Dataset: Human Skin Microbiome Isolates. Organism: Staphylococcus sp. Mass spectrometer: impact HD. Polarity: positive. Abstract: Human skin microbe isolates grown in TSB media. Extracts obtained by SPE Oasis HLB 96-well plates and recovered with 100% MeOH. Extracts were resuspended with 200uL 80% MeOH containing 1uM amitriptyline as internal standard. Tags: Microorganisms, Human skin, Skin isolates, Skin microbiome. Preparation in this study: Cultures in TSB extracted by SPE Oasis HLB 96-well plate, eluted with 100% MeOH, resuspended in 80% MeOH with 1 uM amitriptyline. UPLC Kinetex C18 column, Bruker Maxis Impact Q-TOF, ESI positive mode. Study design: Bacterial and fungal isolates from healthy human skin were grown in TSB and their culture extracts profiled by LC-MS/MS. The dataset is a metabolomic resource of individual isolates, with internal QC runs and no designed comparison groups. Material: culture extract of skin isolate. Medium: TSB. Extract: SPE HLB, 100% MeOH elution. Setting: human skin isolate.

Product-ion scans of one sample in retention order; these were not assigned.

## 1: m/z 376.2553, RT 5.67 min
86.0278 166
91.0235 39
98.0285 24
117.0416 226
118.0453 22
119.0576 434
120.0615 62
129.0423 41
130.0494 25
131.0589 189
143.0596 46
145.0765 999
146.0798 166
157.0781 63
159.0935 521
160.0969 68
171.0936 49
185.1112 98
186.1145 25
249.1466 35
376.2572 77

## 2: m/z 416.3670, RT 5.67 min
88.0441 34
114.0628 101
132.0755 752
133.0780 89
150.0885 78
251.0323 96
252.0360 26
283.2512 69
284.2530 28
297.2647 30
311.2822 999
312.2857 249
313.2908 25
416.3675 220

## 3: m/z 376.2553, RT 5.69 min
86.0271 214
91.0223 33
98.0285 22
117.0410 290
118.0451 27
119.0577 675
120.0611 68
129.0430 28
130.0515 27
131.0588 187
133.0759 30
138.0650 27
143.0601 32
145.0763 999
146.0796 131
157.0781 51
159.0932 517
160.0966 88
171.0932 41
185.1120 100
249.1462 27
376.2524 87

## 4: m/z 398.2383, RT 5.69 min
110.0408 31
131.0588 21
283.2519 75
297.2652 21
398.2381 999

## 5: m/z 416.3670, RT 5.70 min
70.0282 23
88.0420 55
114.0614 73
132.0756 785
133.0798 62
150.0889 65
251.0285 82
283.2516 68
297.2678 41
307.0990 34
311.2828 999
312.2860 273
313.2886 31
363.1625 34
414.2814 20
416.3659 140

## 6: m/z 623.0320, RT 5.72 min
125.9638 40
287.9345 40
289.9301 73
290.9146 38
291.9253 44
331.9436 118
333.9392 40
351.9513 79
353.9457 42
373.9554 42
393.9638 240
413.9706 144
415.9659 137
455.9823 198
457.9785 56
475.9887 214
477.9846 387
478.9832 40
540.0032 999
541.0068 106
558.0145 321
623.0314 764

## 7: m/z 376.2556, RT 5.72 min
86.0273 144
91.0219 26
104.0346 24
115.0248 29
116.0332 21
117.0418 290
119.0574 771
120.0606 77
126.0640 22
130.0531 34
131.0589 192
143.0597 35
145.0763 999
146.0801 134
157.0762 50
159.0937 574
160.0998 50
171.0938 49
185.1122 78
204.1535 30
249.1490 28
376.2547 97

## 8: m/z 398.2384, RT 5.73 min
131.0588 47
145.0756 28
283.2490 40
297.2733 28
398.2375 999

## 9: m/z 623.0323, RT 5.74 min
269.9229 45
289.9297 80
290.9140 49
291.9261 47
329.9478 49
331.9434 118
333.9409 44
351.9521 90
353.9457 52
373.9571 44
393.9635 219
395.9595 43
413.9703 138
415.9664 147
455.9816 210
457.9783 66
475.9902 228
477.9852 379
540.0040 999
541.0074 97
558.0145 307
623.0317 827

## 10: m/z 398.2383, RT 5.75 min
70.0287 53
283.2512 43
297.2640 96
398.2386 999

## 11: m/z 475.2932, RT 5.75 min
105.0035 36
147.0889 22
195.0638 36
225.0243 24
245.0463 40
251.0316 999
252.0337 144
253.0383 22
269.0436 32
307.0980 918
308.0997 118
311.2828 30
363.1634 611
364.1640 177
419.2264 32

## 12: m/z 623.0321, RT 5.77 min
125.9643 39
269.9237 48
289.9310 71
290.9159 41
291.9276 38
329.9478 38
331.9428 127
351.9505 92
353.9470 50
373.9579 45
393.9636 220
395.9589 44
413.9706 145
415.9662 126
455.9822 209
457.9792 55
475.9892 222
477.9852 389
540.0038 999
541.0042 94
558.0150 341
623.0319 831

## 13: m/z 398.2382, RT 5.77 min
84.0485 95
107.0568 75
119.0588 77
131.0591 84
283.2483 96
297.2627 133
398.2352 999

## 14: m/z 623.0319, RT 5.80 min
269.9226 43
287.9357 40
289.9305 56
290.9152 45
291.9262 43
329.9482 52
331.9428 114
351.9503 80
353.9454 41
373.9563 41
393.9630 228
395.9593 47
413.9709 148
415.9657 144
455.9822 216
457.9783 64
475.9896 219
477.9849 367
540.0037 999
541.0064 93
558.0153 347
623.0314 764

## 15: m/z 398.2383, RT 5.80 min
124.0473 70
283.2488 127
340.3496 69
398.2393 999

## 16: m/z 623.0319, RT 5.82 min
287.9341 47
289.9313 69
290.9148 49
291.9248 44
331.9438 127
333.9391 45
351.9500 86
353.9447 49
373.9569 41
393.9632 227
395.9577 46
413.9709 140
415.9659 140
455.9823 195
457.9783 64
475.9893 231
477.9852 362
478.9835 44
540.0036 999
541.0053 85
558.0159 342
623.0311 856

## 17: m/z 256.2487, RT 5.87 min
69.0349 22
74.0247 44
88.0442 91
95.0537 24
97.0709 21
102.0616 113
111.0535 24
116.0781 54
130.0925 26
130.9750 24
144.1106 29
195.0900 40
256.2477 999

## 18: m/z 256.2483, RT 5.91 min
88.0457 107
102.0610 76
116.0782 40
158.1292 37
172.1466 31
200.1822 38
256.2480 999

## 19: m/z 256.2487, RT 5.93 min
88.0431 185
97.0714 36
102.0612 157
116.0771 46
130.0958 46
256.2491 999

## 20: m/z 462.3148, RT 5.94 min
225.0280 24
238.0509 24
299.0494 42
333.1574 22
350.1831 157
351.1920 26
352.1942 31
462.3140 999

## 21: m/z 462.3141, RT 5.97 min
91.0231 24
96.0134 27
350.1833 98
351.1825 58
459.3428 25
462.3141 999

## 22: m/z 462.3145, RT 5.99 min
223.0470 32
299.0486 40
350.1815 125
351.1843 58
352.1914 40
381.2874 28
459.2988 58
459.3439 32
462.3139 999

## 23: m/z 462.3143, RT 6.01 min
333.1513 62
350.1846 162
351.1927 44
459.3433 42
462.3169 999

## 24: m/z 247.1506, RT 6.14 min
83.0273 53
98.0289 61
103.0234 53
107.0319 80
120.0521 200
124.0592 999
125.0590 58
148.0625 243
149.0660 52
153.0436 56
154.0510 187
165.0914 99
172.0918 62

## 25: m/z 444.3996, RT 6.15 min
84.0471 78
95.0524 22
193.1450 20
260.2248 34
299.2455 23
301.1049 21
311.2829 999
312.2861 262
313.2881 40
325.2974 25
369.3236 23
444.4015 114

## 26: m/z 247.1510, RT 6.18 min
70.0278 50
98.0310 46
107.0287 54
120.0521 284
124.0593 999
148.0629 242
154.0501 198
165.0909 118
172.0884 87

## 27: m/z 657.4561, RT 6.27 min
263.1286 57
283.2507 81
311.2825 74
360.1826 127
361.1916 34
654.4146 93
654.5946 59
655.4265 44
657.4553 999

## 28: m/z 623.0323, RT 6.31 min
269.9232 51
287.9352 51
289.9304 88
290.9149 53
291.9273 55
331.9425 154
333.9384 51
351.9505 101
353.9460 57
373.9556 44
393.9635 235
395.9598 49
413.9702 168
415.9671 165
455.9822 230
457.9787 65
475.9893 251
477.9852 403
540.0038 999
541.0055 94
558.0152 382
623.0317 809

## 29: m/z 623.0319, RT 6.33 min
125.9646 49
269.9238 44
287.9346 52
289.9304 65
290.9135 59
329.9468 47
331.9438 141
351.9508 107
353.9464 48
373.9576 49
393.9629 252
395.9599 49
413.9709 169
415.9661 155
455.9825 196
457.9785 76
475.9897 238
477.9856 404
540.0042 999
541.0078 96
558.0158 335
623.0316 813

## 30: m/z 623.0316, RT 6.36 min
125.9639 44
269.9224 59
287.9351 53
289.9314 82
290.9148 49
329.9467 55
331.9440 143
333.9401 50
351.9512 115
353.9473 52
373.9542 48
393.9634 243
413.9708 163
415.9649 148
455.9815 233
457.9794 60
475.9897 246
477.9855 385
540.0037 999
541.0055 87
558.0155 355
623.0319 863

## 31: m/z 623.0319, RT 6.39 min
269.9228 47
287.9343 47
289.9312 95
290.9160 54
291.9266 49
329.9471 43
331.9437 123
333.9392 47
351.9514 107
353.9477 53
373.9561 55
393.9630 240
413.9700 144
415.9661 138
455.9822 186
457.9776 61
475.9893 246
477.9855 362
540.0041 999
541.0058 96
558.0152 347
623.0312 839

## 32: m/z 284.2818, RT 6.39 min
69.0347 53
83.0526 30
88.0428 69
97.0324 63
97.0704 44
102.0616 104
116.0798 57
121.0733 27
186.1651 31
284.2817 999

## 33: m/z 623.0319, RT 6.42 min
287.9359 43
289.9303 78
290.9152 57
291.9256 41
329.9478 40
331.9442 125
333.9394 44
351.9518 95
353.9462 52
373.9547 42
393.9635 230
395.9603 41
413.9702 140
415.9654 141
455.9823 209
457.9791 69
475.9902 236
477.9845 390
540.0039 999
541.0056 81
558.0152 312
623.0314 788

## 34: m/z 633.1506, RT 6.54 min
149.0225 81
151.0185 52
183.1268 76
223.0471 157
224.0458 67
225.0439 121
226.0234 85
268.9775 75
284.9970 157
285.9959 165
286.9937 117
299.0492 211
300.0535 74
301.0506 174
355.0641 173
356.0603 236
357.0584 532
358.0602 132
359.0188 118
361.0156 147
373.0890 117
633.1497 999

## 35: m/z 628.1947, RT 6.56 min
167.0324 85
223.0458 552
224.0464 111
225.0265 294
266.9850 151
281.0374 118
284.9968 483
285.9987 141
299.0484 640
300.0508 184
301.0490 81
303.0088 97
341.0069 74
355.0605 999
356.0617 364
357.0593 220
359.0180 337
360.0176 89
371.0953 113
373.0752 86
429.0830 87
625.0358 82

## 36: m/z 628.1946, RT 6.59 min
73.0123 80
167.0326 92
223.0456 443
224.0467 126
225.0276 373
226.0284 76
266.9829 100
281.0382 182
284.9972 370
285.9980 132
286.9956 76
299.0494 580
300.0504 201
301.0443 68
303.0102 79
355.0598 999
356.0611 452
357.0570 181
359.0207 300
360.0193 77
371.0930 129
625.0375 186

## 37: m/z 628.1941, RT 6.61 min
73.0123 126
167.0325 106
223.0461 749
224.0440 149
225.0264 403
226.0283 119
281.0374 180
284.9979 479
285.9981 164
286.9927 189
299.0493 707
300.0503 173
301.0477 146
303.0088 110
355.0600 999
356.0629 368
357.0583 217
359.0188 328
371.0918 111
372.0963 95
429.0801 112
625.0428 216

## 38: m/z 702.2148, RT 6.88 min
149.0199 76
167.0321 113
194.9828 999
223.0470 450
224.0460 91
225.0266 226
281.0392 145
284.9970 459
299.0493 533
300.0507 173
341.0096 108
355.0605 946
356.0613 287
357.0592 184
359.0195 440
360.0198 142
371.0922 185
373.0848 77
429.0844 176
430.0830 93
431.0841 76
509.4530 188

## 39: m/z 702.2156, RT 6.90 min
73.0122 101
149.0201 102
167.0321 108
194.9831 618
223.0464 398
225.0261 206
281.0371 205
284.9967 378
285.9972 117
297.0707 105
299.0498 522
300.0502 170
341.0069 115
355.0606 999
356.0612 302
357.0585 191
359.0202 481
360.0194 202
361.0166 105
371.0930 188
429.0824 226
509.4548 103

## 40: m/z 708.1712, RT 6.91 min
194.9830 120
223.0462 99
225.0311 62
282.0360 51
286.9962 47
299.0467 50
299.2463 48
300.0496 60
301.0475 141
341.2583 53
355.0586 93
356.0577 113
357.0587 164
358.0607 115
359.0269 64
359.0625 54
360.0207 71
361.0185 100
373.0879 60
537.4882 69
537.5228 66
708.1702 999

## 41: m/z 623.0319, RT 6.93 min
269.9229 44
287.9344 54
289.9305 87
290.9160 51
291.9259 40
331.9429 126
333.9397 40
351.9519 99
353.9464 48
393.9634 266
395.9600 48
413.9706 155
415.9663 132
455.9832 211
457.9796 63
475.9892 233
477.9852 371
478.9840 40
540.0040 999
541.0054 83
558.0140 327
623.0312 788

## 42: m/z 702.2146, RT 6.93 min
167.0327 108
194.9829 888
223.0458 317
224.0482 144
225.0248 206
281.0382 130
284.9969 366
285.9959 99
297.0715 106
299.0499 491
300.0518 121
341.0077 125
355.0606 999
356.0618 400
357.0592 232
359.0204 393
360.0198 154
361.0146 98
371.0915 226
429.0840 169
430.0851 119
509.4565 161

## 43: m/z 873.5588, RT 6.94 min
145.0276 12
194.9818 35
284.8028 9
285.2302 12
299.2408 15
509.4627 24
510.4659 13
631.3295 53
632.3342 24
645.3483 40
646.3497 23
703.4683 9
871.5109 9
873.5604 999

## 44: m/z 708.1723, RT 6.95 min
167.0324 84
194.9830 250
195.9893 79
198.9518 87
223.0463 81
224.0475 75
284.9957 98
299.0483 91
301.0468 108
341.2587 120
355.0609 167
356.0601 99
357.0611 241
358.0552 143
360.0186 114
361.0210 128
362.0234 98
537.4843 157
537.5195 139
538.5166 76
551.3280 128
708.1724 999

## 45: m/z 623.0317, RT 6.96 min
269.9236 53
287.9356 45
289.9302 83
290.9133 46
329.9480 45
331.9429 123
333.9385 43
351.9506 103
353.9464 44
373.9548 50
393.9635 248
395.9595 45
413.9710 146
415.9655 129
455.9820 187
457.9785 61
475.9893 224
477.9848 367
540.0038 999
541.0054 83
558.0148 338
623.0314 774

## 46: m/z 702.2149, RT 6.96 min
194.9831 999
195.9859 44
223.0472 142
225.0261 70
281.0379 43
284.9985 84
285.9981 39
299.0482 165
300.0487 68
301.0464 40
341.0056 42
355.0600 374
356.0612 102
357.0605 56
359.0195 198
360.0209 68
371.0923 72
373.0705 37
429.0829 92
509.4520 240
510.4575 58
531.4322 36

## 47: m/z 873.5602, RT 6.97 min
108.0572 8
194.9847 49
285.2337 20
286.2318 18
299.2446 22
365.0991 9
509.4578 23
631.3324 24
632.3406 11
645.3465 52
646.3392 15
703.4503 29
704.4555 11
871.5411 8
873.5589 999

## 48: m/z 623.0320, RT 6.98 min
269.9217 47
287.9348 44
289.9307 79
290.9149 42
291.9268 49
329.9475 44
331.9439 144
333.9395 46
351.9507 101
353.9466 53
373.9556 50
393.9632 266
413.9700 149
415.9666 167
455.9827 207
457.9779 70
475.9892 257
477.9857 379
540.0040 999
541.0069 105
558.0148 348
623.0326 799

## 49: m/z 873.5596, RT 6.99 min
194.9839 38
285.2298 11
299.2480 14
509.4610 20
579.5325 9
617.3074 10
631.3320 55
632.3361 13
645.3437 52
646.3432 13
703.4510 22
725.4261 13
873.5600 999

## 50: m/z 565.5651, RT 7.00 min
267.2499 25
281.2807 144
282.2663 877
283.2704 188
284.2794 49
299.2915 193
300.2983 58
309.3160 187
310.2992 999
311.3031 288
312.3062 54
327.3273 135
328.3294 29
562.3454 22
563.4285 54
565.5682 64

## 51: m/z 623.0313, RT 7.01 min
269.9249 50
287.9335 42
289.9305 76
290.9153 50
291.9267 45
329.9474 41
331.9437 127
351.9513 89
353.9454 52
373.9573 42
393.9630 222
395.9605 50
413.9691 133
415.9666 130
455.9825 190
457.9798 63
475.9897 237
477.9847 371
540.0038 999
541.0048 88
558.0140 338
623.0317 808

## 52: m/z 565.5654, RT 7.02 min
181.0667 24
281.2824 172
282.2665 999
283.2692 228
284.2762 53
299.2928 175
300.2962 26
309.3137 117
310.2999 875
311.3003 193
312.3038 22
327.3271 185
328.3319 46
329.3383 21
565.5583 35

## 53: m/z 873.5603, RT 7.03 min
194.9834 178
509.4564 40
631.3206 61
645.3430 70
646.3378 43
703.4557 81
704.4590 44
873.5619 999

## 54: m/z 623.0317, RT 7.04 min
125.9645 42
269.9234 51
287.9343 41
289.9305 86
290.9144 44
291.9247 43
331.9435 152
333.9390 49
351.9508 97
353.9474 51
373.9565 50
393.9628 261
413.9700 156
415.9655 145
455.9821 215
457.9778 67
475.9896 236
477.9852 408
540.0038 999
541.0072 95
558.0152 342
623.0312 825

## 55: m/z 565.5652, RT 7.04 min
281.2812 155
282.2657 970
283.2697 242
284.2834 35
299.2919 184
300.2969 34
309.3138 112
310.2991 999
311.3018 270
312.3009 23
327.3251 139
328.3307 47
563.4350 41
565.5598 39

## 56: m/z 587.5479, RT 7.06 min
309.9398 20
455.9799 25
475.9852 51
558.0146 214
585.4384 49
586.0459 66
587.5468 999

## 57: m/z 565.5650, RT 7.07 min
281.2828 128
282.2663 999
283.2700 185
284.2775 32
299.2929 160
300.2952 50
309.3138 180
310.2998 971
311.3029 221
312.3080 39
327.3271 155
565.5665 31

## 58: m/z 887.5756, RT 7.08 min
299.2443 18
300.2466 14
524.4780 8
525.4758 5
645.3486 120
646.3490 27
647.3463 6
885.5674 16
887.5759 999

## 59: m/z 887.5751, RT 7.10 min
299.2449 21
300.2496 8
524.4774 10
525.4755 7
645.3467 99
646.3500 28
647.3530 9
887.5753 999

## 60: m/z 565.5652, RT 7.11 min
281.2819 158
282.2659 999
283.2691 208
299.2932 203
300.2950 48
309.3144 194
310.2993 968
311.3028 246
327.3257 168
328.3320 37
565.5602 44
